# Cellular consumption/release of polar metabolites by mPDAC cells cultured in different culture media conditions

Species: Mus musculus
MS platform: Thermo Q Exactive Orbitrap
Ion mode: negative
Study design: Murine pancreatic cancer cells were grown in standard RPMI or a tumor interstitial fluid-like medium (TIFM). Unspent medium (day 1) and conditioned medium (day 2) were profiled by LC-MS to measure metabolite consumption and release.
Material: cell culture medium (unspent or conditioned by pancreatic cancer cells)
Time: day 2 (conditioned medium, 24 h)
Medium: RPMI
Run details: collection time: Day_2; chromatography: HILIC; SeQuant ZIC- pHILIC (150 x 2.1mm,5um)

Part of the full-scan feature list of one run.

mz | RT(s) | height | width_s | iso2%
98.819 | 119 | 1.7e5 | 10 | -
469.731 | 119 | 1.7e5 | 16 | -
221.009 | 119 | 1.7e5 | 8 | -
586.769 | 119 | 1.6e5 | 15 | -
608.037 | 119 | 1.5e5 | 14 | -
85.205 | 119 | 1.5e5 | 15 | -
149.316 | 119 | 1.4e5 | 17 | -
94.774 | 119 | 1.4e5 | 15 | -
287.175 | 119 | 1.3e5 | 16 | -
98.829 | 119 | 1.3e5 | 17 | -
86.409 | 119 | 1.2e5 | 20 | -
98.801 | 119 | 1.2e5 | 12 | -
79.105 | 119 | 1.1e5 | 20 | -
79.794 | 119 | 1.1e5 | 10 | -
201.637 | 119 | 1.1e5 | 10 | -
113.812 | 119 | 1.1e5 | 16 | -
73.602 | 119 | 1.0e5 | 17 | -
90.031 | 119 | 1.0e5 | 17 | -
72.690 | 119 | 1.0e5 | 15 | -
75.477 | 119 | 1.0e5 | 19 | -
423.932 | 120 | 2.2e5 | 14 | -
321.177 | 120 | 2.1e5 | 14 | -
188.429 | 120 | 1.9e5 | 9 | -
457.230 | 120 | 1.6e5 | 27 | -
641.452 | 120 | 1.6e5 | 10 | -
197.526 | 120 | 1.6e5 | 21 | -
146.692 | 120 | 1.5e5 | 16 | -
176.458 | 120 | 1.3e5 | 19 | -
167.020 | 120 | 1.3e5 | 16 | -
283.112 | 120 | 1.2e5 | 19 | -
86.021 | 120 | 1.2e5 | 16 | -
158.589 | 120 | 1.2e5 | 19 | -
541.269 | 120 | 1.2e5 | 21 | -
71.795 | 120 | 1.2e5 | 12 | -
98.810 | 120 | 1.1e5 | 9 | -
74.210 | 120 | 1.1e5 | 15 | -
85.195 | 120 | 1.1e5 | 12 | -
80.141 | 120 | 1.0e5 | 21 | -
74.234 | 120 | 9.6e4 | 20 | -
613.547 | 122 | 2.5e5 | 13 | -
259.101 | 122 | 2.3e5 | 8 | -
585.515 | 122 | 2.1e5 | 13 | -
216.296 | 122 | 1.8e5 | 16 | -
672.411 | 122 | 1.7e5 | 14 | -
270.254 | 122 | 1.7e5 | 19 | -
337.208 | 122 | 1.7e5 | 10 | -
755.663 | 122 | 1.6e5 | 30 | -
390.289 | 122 | 1.5e5 | 15 | -
162.539 | 122 | 1.5e5 | 20 | -
224.247 | 122 | 1.4e5 | 5 | -
238.130 | 122 | 1.4e5 | 23 | -
81.197 | 122 | 1.3e5 | 20 | -
102.876 | 122 | 1.3e5 | 16 | -
301.902 | 122 | 1.3e5 | 7 | -
138.025 | 122 | 1.2e5 | 8 | -
411.498 | 122 | 1.2e5 | 7 | -
97.521 | 122 | 1.2e5 | 20 | -
166.958 | 122 | 1.1e5 | 10 | -
87.592 | 122 | 9.9e4 | 17 | -
140.834 | 122 | 9.8e4 | 13 | -
137.980 | 122 | 9.3e4 | 9 | -
115.942 | 122 | 8.7e4 | 8 | -
255.256 | 123 | 1.7e5 | 15 | -
350.364 | 123 | 1.6e5 | 12 | -
327.236 | 123 | 1.4e5 | 15 | -
410.225 | 123 | 1.4e5 | 26 | -
271.320 | 123 | 1.2e5 | 22 | -
85.209 | 123 | 1.1e5 | 16 | -
137.991 | 123 | 1.0e5 | 7 | -
85.200 | 123 | 8.9e4 | 16 | -
115.950 | 123 | 8.6e4 | 20 | -
401.312 | 124 | 1.4e5 | 13 | -
168.991 | 124 | 1.4e5 | 9 | -
277.147 | 124 | 1.0e5 | 7 | -
329.089 | 124 | 9.7e4 | 9 | -
74.227 | 124 | 6.8e4 | 12 | -
269.273 | 125 | 1.2e5 | 9 | -
269.141 | 125 | 1.0e5 | 10 | -
389.239 | 125 | 8.1e4 | 16 | -
199.172 | 126 | 2.1e5 | 12 | -
229.056 | 126 | 1.9e5 | 8 | -
212.981 | 126 | 1.3e5 | 8 | -
271.230 | 126 | 1.3e5 | 7 | -
241.074 | 126 | 1.1e5 | 13 | -
188.444 | 126 | 9.7e4 | 7 | -
166.973 | 126 | 9.1e4 | 9 | -
499.359 | 127 | 1.5e5 | 21 | -
256.252 | 127 | 1.2e5 | 6 | -
224.263 | 127 | 1.1e5 | 7 | -
294.398 | 127 | 1.0e5 | 7 | -
271.356 | 127 | 9.1e4 | 6 | -
384.519 | 127 | 7.6e4 | 9 | -
99.419 | 127 | 7.5e4 | 7 | -
71.795 | 127 | 6.7e4 | 8 | -
367.235 | 127 | 6.7e4 | 7 | -
451.258 | 129 | 1.5e5 | 18 | -
362.175 | 129 | 1.1e5 | 8 | -
455.194 | 129 | 8.4e4 | 8 | -
544.351 | 129 | 7.9e4 | 15 | -
778.648 | 129 | 7.5e4 | 8 | -
85.216 | 129 | 5.3e4 | 11 | -
169.100 | 130 | 1.3e5 | 67 | -
334.905 | 130 | 1.3e5 | 6 | -
181.055 | 130 | 9.6e4 | 7 | -
482.297 | 130 | 9.2e4 | 8 | -
117.020 | 130 | 7.0e4 | 72 | -
141.925 | 130 | 6.5e4 | 16 | -
124.002 | 130 | 6.2e4 | 14 | -
194.990 | 130 | 6.1e4 | 7 | -
553.783 | 131 | 1.3e5 | 6 | -
105.001 | 131 | 9.1e4 | 15 | -
74.230 | 131 | 4.7e4 | 12 | -
791.560 | 132 | 7.4e4 | 9 | -
887.723 | 132 | 6.8e4 | 9 | -
159.506 | 132 | 5.3e4 | 21 | -
171.140 | 133 | 1.9e5 | 12 | -
165.042 | 133 | 1.8e5 | 13 | -
159.511 | 133 | 1.5e5 | 8 | -
511.224 | 133 | 1.1e5 | 22 | -
539.255 | 133 | 7.8e4 | 19 | -
201.024 | 133 | 6.5e4 | 8 | -
179.925 | 133 | 4.2e4 | 12 | -
98.025 | 133 | 4.2e4 | 13 | -
752.643 | 134 | 6.3e4 | 9 | -
221.156 | 134 | 5.5e4 | 8 | -
687.963 | 134 | 4.5e4 | 11 | -
159.561 | 134 | 2.8e4 | 18 | -
219.068 | 136 | 2.2e5 | 11 | -
638.023 | 136 | 6.6e4 | 5 | -
604.401 | 136 | 5.6e4 | 6 | -
224.250 | 136 | 4.4e4 | 8 | -
437.243 | 137 | 1.2e5 | 13 | -
255.196 | 137 | 8.9e4 | 9 | -
281.062 | 137 | 6.6e4 | 12 | -
221.083 | 138 | 5.0e4 | 6 | -
452.260 | 138 | 4.1e4 | 9 | -
134.895 | 138 | 3.9e4 | 7 | -
130.052 | 138 | 3.0e4 | 6 | -
143.109 | 139 | 2.4e5 | 14 | -
123.990 | 139 | 6.7e4 | 34 | -
85.030 | 139 | 5.9e4 | 54 | -
662.405 | 139 | 5.5e4 | 11 | -
238.110 | 139 | 5.2e4 | 20 | -
890.743 | 139 | 5.1e4 | 11 | -
523.379 | 139 | 4.7e4 | 15 | -
129.020 | 139 | 3.7e4 | 21 | -
133.056 | 139 | 3.1e4 | 13 | -
93.010 | 139 | 2.4e4 | 17 | -
148.954 | 140 | 2.3e5 | 11 | -
211.099 | 140 | 3.8e4 | 18 | -
225.009 | 140 | 3.6e4 | 11 | -
450.261 | 140 | 3.0e4 | 12 | -
277.020 | 141 | 2.1e5 | 9 | -
403.023 | 141 | 6.9e4 | 8 | -
143.072 | 141 | 4.3e4 | 20 | -
192.246 | 141 | 2.8e4 | 11 | -
242.178 | 143 | 2.3e5 | 11 | -
351.036 | 143 | 1.9e5 | 11 | -
448.310 | 143 | 8.9e4 | 13 | -
427.265 | 143 | 4.7e4 | 9 | -
475.271 | 143 | 3.9e4 | 11 | -
80.917 | 143 | 3.8e4 | 15 | -
98.822 | 143 | 2.9e4 | 8 | -
137.025 | 143 | 2.7e4 | 47 | -
262.147 | 143 | 2.7e4 | 18 | -
463.660 | 143 | 2.7e4 | 9 | -
206.238 | 143 | 2.1e4 | 8 | -
159.086 | 144 | 9.9e4 | 9 | -
156.068 | 144 | 8.5e4 | 9 | -
149.996 | 144 | 4.2e4 | 25 | -
133.993 | 144 | 3.8e4 | 63 | -
282.101 | 144 | 3.1e4 | 7 | -
292.202 | 144 | 2.7e4 | 18 | -
99.419 | 144 | 2.4e4 | 12 | -
98.829 | 144 | 2.3e4 | 9 | -
237.871 | 144 | 2.0e4 | 13 | -
749.603 | 145 | 4.4e4 | 9 | -
164.979 | 145 | 3.7e4 | 11 | -
752.644 | 145 | 3.0e4 | 8 | -
668.635 | 145 | 2.7e4 | 11 | -
240.145 | 145 | 2.4e4 | 13 | -
206.067 | 145 | 2.3e4 | 8 | -
142.918 | 146 | 3.0e4 | 15 | -
115.921 | 146 | 2.5e4 | 12 | -
107.051 | 146 | 2.2e4 | 8 | -
562.263 | 146 | 2.0e4 | 7 | -
129.093 | 147 | 1.3e5 | 7 | -
91.031 | 147 | 4.9e4 | 8 | -
423.995 | 147 | 4.7e4 | 5 | -
226.110 | 147 | 2.0e4 | 16 | -
285.128 | 148 | 7.6e4 | 6 | -
301.124 | 148 | 6.8e4 | 7 | -
565.255 | 148 | 3.8e4 | 11 | -
171.104 | 148 | 3.8e4 | 13 | -
906.710 | 148 | 2.8e4 | 10 | -
137.988 | 148 | 2.5e4 | 29 | -
228.162 | 148 | 2.5e4 | 7 | -
178.052 | 148 | 2.0e4 | 7 | -
154.089 | 150 | 6.7e4 | 13 | -
190.146 | 150 | 5.5e4 | 7 | -
215.094 | 150 | 3.5e4 | 13 | -
333.114 | 150 | 3.3e4 | 7 | -
157.052 | 150 | 2.8e4 | 10 | -
175.099 | 150 | 2.4e4 | 12 | -
350.358 | 150 | 2.3e4 | 11 | -
230.015 | 150 | 2.0e4 | 7 | -
146.026 | 150 | 2.0e4 | 8 | -
294.181 | 150 | 1.9e4 | 19 | -
115.077 | 151 | 1.3e5 | 7 | -
149.062 | 151 | 4.6e4 | 7 | -
192.947 | 151 | 4.3e4 | 6 | -
185.029 | 151 | 3.3e4 | 7 | -
77.684 | 151 | 3.3e4 | 6 | -
170.084 | 151 | 2.6e4 | 28 | -
423.940 | 151 | 2.2e4 | 11 | -
206.084 | 151 | 2.1e4 | 6 | -
172.072 | 152 | 3.9e4 | 11 | -
140.920 | 152 | 3.1e4 | 44 | -
144.963 | 152 | 3.0e4 | 6 | -
171.068 | 152 | 2.7e4 | 23 | -
135.077 | 152 | 2.3e4 | 10 | -
202.110 | 152 | 1.9e4 | 12 | -
129.062 | 153 | 1.0e5 | 5 | -
201.115 | 153 | 2.7e4 | 40 | -
129.047 | 153 | 2.3e4 | 7 | -
128.073 | 154 | 4.3e4 | 17 | -
239.999 | 154 | 3.4e4 | 16 | -
140.073 | 154 | 3.2e4 | 24 | -
129.052 | 156 | 8.1e4 | 6 | -
145.050 | 156 | 5.2e4 | 11 | -
184.063 | 156 | 3.9e4 | 41 | -
118.928 | 156 | 3.1e4 | 55 | -
129.072 | 156 | 2.5e4 | 11 | -
242.105 | 156 | 2.5e4 | 30 | -
138.971 | 156 | 2.1e4 | 43 | -
78.919 | 157 | 3.8e4 | 22 | -
115.004 | 157 | 3.6e4 | 13 | -
101.061 | 157 | 2.0e4 | 29 | -
117.930 | 158 | 1.3e5 | 49 | -
213.965 | 158 | 7.4e4 | 13 | -
135.046 | 158 | 6.3e4 | 14 | -
199.009 | 158 | 5.4e4 | 13 | -
94.984 | 158 | 3.6e4 | 40 | -
423.964 | 158 | 3.5e4 | 5 | -
334.988 | 158 | 2.8e4 | 6 | -
350.363 | 158 | 2.0e4 | 34 | -
235.955 | 159 | 1.4e5 | 34 | -
154.949 | 159 | 7.6e4 | 35 | -
105.990 | 159 | 7.4e4 | 7 | -
86.000 | 159 | 5.9e4 | 40 | -
114.935 | 159 | 5.7e4 | 57 | -
112.986 | 159 | 3.3e4 | 17 | -
143.036 | 159 | 2.4e4 | 53 | -
553.743 | 159 | 2.0e4 | 6 | -
294.906 | 159 | 2.0e4 | 48 | -
232.926 | 160 | 1.3e5 | 31 | -
173.959 | 160 | 1.2e5 | 36 | -
174.956 | 160 | 8.0e4 | 35 | -
411.093 | 160 | 3.7e4 | 31 | -
146.989 | 160 | 3.2e4 | 12 | -
194.941 | 160 | 2.4e4 | 31 | -
171.013 | 162 | 5.8e4 | 11 | -
187.063 | 162 | 2.7e4 | 16 | -
104.004 | 162 | 2.1e4 | 13 | -
196.905 | 163 | 9.5e4 | 40 | -
116.908 | 163 | 4.3e4 | 15 | -
203.004 | 163 | 3.2e4 | 12 | -
81.046 | 163 | 2.8e4 | 16 | -
160.898 | 163 | 2.7e4 | 11 | -
233.926 | 163 | 2.0e4 | 35 | -
208.936 | 164 | 1.4e5 | 45 | -
118.905 | 164 | 4.6e4 | 15 | -
94.978 | 164 | 3.5e4 | 15 | -
192.068 | 164 | 3.4e4 | 13 | -
164.037 | 164 | 2.0e4 | 29 | -
340.206 | 164 | 2.0e4 | 45 | -
170.998 | 165 | 2.1e5 | 86 | -
179.013 | 165 | 8.3e4 | 16 | -
122.968 | 165 | 6.4e4 | 133 | -
242.009 | 165 | 3.9e4 | 17 | -
162.895 | 165 | 2.3e4 | 18 | -
76.971 | 167 | 1.2e5 | 12 | -
147.013 | 167 | 9.8e4 | 13 | -
164.048 | 167 | 5.2e4 | 10 | -
99.009 | 168 | 3.5e4 | 16 | -
178.967 | 168 | 2.3e4 | 38 | -
176.896 | 168 | 2.0e4 | 31 | -
91.023 | 169 | 6.3e4 | 18 | -
274.882 | 169 | 4.8e4 | 39 | -
358.883 | 169 | 3.2e4 | 28 | -
414.879 | 169 | 2.5e4 | 40 | -
545.028 | 170 | 7.2e4 | 13 | -
662.403 | 170 | 2.1e4 | 10 | -
320.898 | 171 | 3.3e4 | 33 | -
310.904 | 171 | 3.0e4 | 30 | -
138.020 | 171 | 2.2e4 | 24 | -
139.065 | 173 | 7.3e4 | 16 | -
423.995 | 173 | 2.9e4 | 10 | -
76.971 | 174 | 1.3e5 | 10 | -
192.913 | 174 | 1.1e5 | 48 | -
297.919 | 174 | 2.3e4 | 35 | -
350.863 | 175 | 6.4e4 | 36 | -
210.933 | 175 | 5.5e4 | 33 | -
115.005 | 175 | 3.4e4 | 12 | -
337.901 | 175 | 3.0e4 | 25 | -
499.153 | 175 | 2.9e4 | 27 | -
307.122 | 175 | 2.6e4 | 15 | -
546.030 | 175 | 2.6e4 | 11 | -
174.964 | 175 | 2.0e4 | 33 | -
115.041 | 176 | 1.1e5 | 18 | -
254.884 | 176 | 5.8e4 | 33 | -
162.961 | 176 | 3.2e4 | 34 | -
131.036 | 176 | 2.6e4 | 27 | -
104.004 | 176 | 2.2e4 | 8 | -
158.083 | 177 | 2.2e4 | 19 | -
252.886 | 179 | 4.9e4 | 36 | -
116.073 | 180 | 2.5e4 | 42 | -
334.982 | 180 | 2.0e4 | 7 | -
553.742 | 180 | 2.0e4 | 8 | -
178.052 | 182 | 3.9e4 | 19 | -
299.916 | 185 | 2.0e4 | 39 | -
398.876 | 186 | 2.2e4 | 46 | -
76.971 | 187 | 1.1e5 | 35 | -
122.026 | 190 | 3.2e4 | 21 | -
338.898 | 190 | 2.1e4 | 53 | -
194.057 | 190 | 2.0e4 | 23 | -
197.105 | 191 | 1.2e5 | 13 | -
242.963 | 191 | 2.7e4 | 33 | -
485.137 | 192 | 2.0e4 | 48 | -
75.006 | 193 | 5.4e4 | 10 | -
638.046 | 193 | 3.2e4 | 8 | -
159.512 | 194 | 3.5e4 | 12 | -
141.925 | 196 | 4.9e4 | 31 | -
164.985 | 197 | 4.0e4 | 31 | -
188.988 | 198 | 6.3e4 | 19 | -
159.515 | 199 | 3.4e4 | 17 | -
334.985 | 199 | 2.5e4 | 9 | -
341.182 | 200 | 2.0e4 | 29 | -
638.060 | 202 | 2.6e4 | 9 | -
553.745 | 202 | 2.2e4 | 9 | -
132.924 | 203 | 2.2e5 | 92 | -
108.997 | 203 | 2.1e5 | 23 | -
336.330 | 203 | 4.3e4 | 14 | -
380.908 | 203 | 3.0e4 | 25 | -
165.042 | 203 | 2.0e4 | 31 | -
220.938 | 204 | 4.0e4 | 151 | -
392.292 | 204 | 3.6e4 | 16 | -
109.997 | 205 | 2.0e4 | 22 | -
553.788 | 207 | 2.2e4 | 7 | -
163.114 | 208 | 1.5e5 | 24 | -
143.109 | 208 | 1.2e5 | 19 | -
154.089 | 208 | 1.2e5 | 12 | -
171.013 | 208 | 2.8e4 | 6 | -
104.004 | 208 | 2.3e4 | 18 | -
177.094 | 208 | 2.1e4 | 20 | -
260.131 | 208 | 2.1e4 | 16 | -
115.077 | 209 | 1.2e5 | 7 | -
91.023 | 209 | 4.1e4 | 16 | -
372.160 | 209 | 3.5e4 | 7 | -
116.935 | 209 | 2.6e4 | 7 | -
149.062 | 209 | 2.3e4 | 10 | -
115.922 | 210 | 3.6e4 | 27 | -
175.099 | 210 | 3.2e4 | 5 | -
157.088 | 210 | 2.9e4 | 14 | -
285.128 | 210 | 2.8e4 | 6 | -
135.046 | 211 | 2.1e5 | 6 | -
307.121 | 211 | 1.5e5 | 6 | -
164.048 | 211 | 1.3e5 | 5 | -
158.083 | 211 | 1.2e5 | 6 | -
99.009 | 211 | 1.1e5 | 6 | -
101.062 | 211 | 7.4e4 | 7 | -
192.068 | 211 | 7.2e4 | 6 | -
133.088 | 211 | 4.7e4 | 5 | -
309.104 | 211 | 4.4e4 | 6 | -
157.052 | 211 | 4.2e4 | 8 | -
172.099 | 211 | 3.7e4 | 6 | -
131.072 | 211 | 3.5e4 | 5 | -
393.044 | 211 | 3.5e4 | 6 | -
171.068 | 211 | 3.4e4 | 10 | -
178.967 | 211 | 3.3e4 | 17 | -
206.084 | 211 | 2.9e4 | 6 | -
209.047 | 211 | 2.9e4 | 5 | -
159.068 | 211 | 2.8e4 | 6 | -
143.072 | 211 | 2.8e4 | 16 | -
241.121 | 211 | 2.7e4 | 5 | -
137.968 | 211 | 2.6e4 | 19 | -
187.063 | 211 | 2.6e4 | 6 | -
185.083 | 211 | 2.3e4 | 8 | -
171.104 | 211 | 2.1e4 | 15 | -
129.078 | 211 | 2.1e4 | 6 | -
226.020 | 211 | 2.0e4 | 7 | -
545.028 | 213 | 1.3e5 | 10 | 13
180.070 | 213 | 3.8e4 | 8 | -
215.116 | 213 | 3.5e4 | 6 | -
167.059 | 213 | 2.7e4 | 13 | -
405.162 | 213 | 2.3e4 | 6 | -
162.904 | 214 | 7.6e4 | 7 | -
164.901 | 214 | 5.5e4 | 7 | -
142.959 | 214 | 3.9e4 | 6 | -
190.056 | 214 | 3.4e4 | 7 | -
